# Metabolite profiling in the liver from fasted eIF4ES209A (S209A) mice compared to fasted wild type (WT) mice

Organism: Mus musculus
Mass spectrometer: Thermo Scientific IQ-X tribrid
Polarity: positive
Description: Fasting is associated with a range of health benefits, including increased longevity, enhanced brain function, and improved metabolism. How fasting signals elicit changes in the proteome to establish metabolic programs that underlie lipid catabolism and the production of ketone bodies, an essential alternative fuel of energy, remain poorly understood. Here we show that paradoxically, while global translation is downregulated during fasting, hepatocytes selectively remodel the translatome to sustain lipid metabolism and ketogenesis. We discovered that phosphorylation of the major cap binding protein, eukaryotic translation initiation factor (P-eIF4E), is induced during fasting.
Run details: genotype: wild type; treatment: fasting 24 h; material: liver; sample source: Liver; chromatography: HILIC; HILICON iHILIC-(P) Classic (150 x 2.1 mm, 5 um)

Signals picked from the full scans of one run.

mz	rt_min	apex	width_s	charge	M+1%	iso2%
236.077	8.66	2.5e5	8	-	-	-
993.224	8.66	2.0e5	9	1	35	18
697.102	8.66	1.8e5	8	1	24	-
371.037	8.66	1.1e5	9	-	-	-
182.045	8.66	8.9e4	8	-	-	-
497.117	8.66	8.4e4	8	2	42	-
221.077	8.66	6.0e4	8	-	-	-
748.299	8.66	5.3e4	11	-	-	-
275.172	8.66	5.0e4	8	-	-	-
469.107	8.66	4.0e4	8	-	-	-
490.074	8.69	4.5e5	9	1	13	-
283.046	8.69	3.0e5	8	-	-	-
374.130	8.69	2.8e5	11	1	12	-
233.067	8.69	1.2e5	9	-	-	-
164.008	8.69	9.9e4	14	-	-	-
262.151	8.69	5.6e4	9	-	-	-
569.057	8.71	5.5e5	9	1	15	-
776.084	8.71	3.3e5	8	1	27	-
98.984	8.71	1.8e5	11	-	-	-
639.125	8.71	1.2e5	14	1	22	-
645.961	8.71	1.1e5	8	1	25	-
414.885	8.71	6.9e4	8	-	-	-
547.984	8.71	6.5e4	11	-	-	-
107.008	8.71	5.5e4	8	-	-	-
203.007	8.71	5.2e4	17	-	-	-
107.011	8.71	4.4e4	8	-	-	-
710.075	8.71	3.8e4	6	-	-	-
855.067	8.74	3.6e5	8	1	25	-
450.020	8.74	1.4e5	11	-	-	-
283.602	8.74	7.4e4	8	-	-	-
613.160	8.74	6.4e4	12	-	-	-
233.042	8.74	5.0e4	8	-	-	-
476.094	8.74	4.8e4	6	-	-	-
775.100	8.74	4.8e4	9	-	-	-
345.079	8.74	4.6e4	12	-	-	-
360.112	8.74	4.4e4	9	-	-	-
234.145	8.76	1.1e5	9	-	-	-
408.210	8.76	8.9e4	9	-	-	-
351.123	8.76	4.7e4	8	-	-	-
159.077	8.79	8.8e4	11	-	-	-
126.103	8.81	1.7e5	12	-	-	-
263.124	8.81	1.6e5	9	-	-	-
380.204	8.81	9.4e4	9	-	-	-
304.080	8.84	1.5e5	8	-	-	-
194.102	8.84	4.1e4	34	-	-	-
232.141	8.86	1.6e5	11	-	-	-
204.135	8.86	4.6e4	13	-	-	-
720.477	8.86	4.0e4	14	-	-	-
357.123	8.86	4.0e4	17	-	-	-
305.146	8.89	3.5e5	9	1	10	-
293.114	8.89	9.5e4	14	1	20	-
800.640	8.92	4.4e4	11	-	-	-
385.130	8.92	3.8e4	34	-	-	-
324.129	8.94	1.1e5	9	-	-	-
800.418	8.94	6.4e4	17	-	-	-
290.135	8.94	6.2e4	13	-	-	-
330.074	8.94	5.8e4	19	-	-	-
720.377	8.94	3.9e4	14	-	-	-
223.075	8.97	3.7e5	11	1	8	-
109.028	8.97	2.7e5	9	-	-	-
338.077	8.97	1.9e5	8	-	-	-
166.073	8.97	1.1e5	16	-	-	-
367.136	8.97	7.5e4	13	-	-	-
283.020	8.97	6.0e4	9	-	-	-
207.006	8.97	4.2e4	6	-	-	-
212.032	8.97	3.9e4	6	-	-	-
112.051	9.05	5.1e5	9	-	-	-
559.159	9.05	4.9e5	16	1	22	-
90.091	9.05	4.9e5	66	-	-	-
247.094	9.05	4.8e5	39	1	12	-
814.329	9.05	3.9e5	8	-	-	-
219.134	9.05	3.7e5	8	-	-	-
814.148	9.05	3.6e5	8	-	-	-
338.145	9.05	3.5e5	37	1	14	-
318.130	9.05	2.7e5	9	-	-	-
895.261	9.05	2.6e5	6	-	-	-
813.966	9.05	2.4e5	6	-	-	-
190.108	9.05	2.4e5	23	-	-	-
86.060	9.05	2.3e5	17	-	-	-
191.066	9.05	2.2e5	8	-	-	-
814.421	9.05	2.2e5	6	-	-	-
112.087	9.05	2.1e5	20	-	-	-
207.124	9.05	1.9e5	93	1	19	-
285.121	9.05	1.9e5	9	-	-	-
128.071	9.05	1.7e5	23	-	-	-
346.042	9.05	1.7e5	6	-	-	-
784.944	9.05	1.6e5	6	-	-	-
146.081	9.05	1.5e5	210	-	-	-
371.317	9.05	1.5e5	57	-	-	-
318.203	9.05	1.4e5	6	-	-	-
813.875	9.05	1.4e5	8	-	-	-
250.119	9.05	1.4e5	48	-	-	-
202.180	9.05	1.4e5	93	-	-	-
746.386	9.05	1.4e5	8	-	-	-
169.134	9.05	1.3e5	26	-	-	-
365.208	9.05	1.3e5	14	-	-	-
125.071	9.05	1.2e5	83	-	-	-
198.124	9.05	1.1e5	13	-	-	-
194.154	9.05	1.1e5	25	-	-	-
185.627	9.05	1.1e5	22	-	-	-
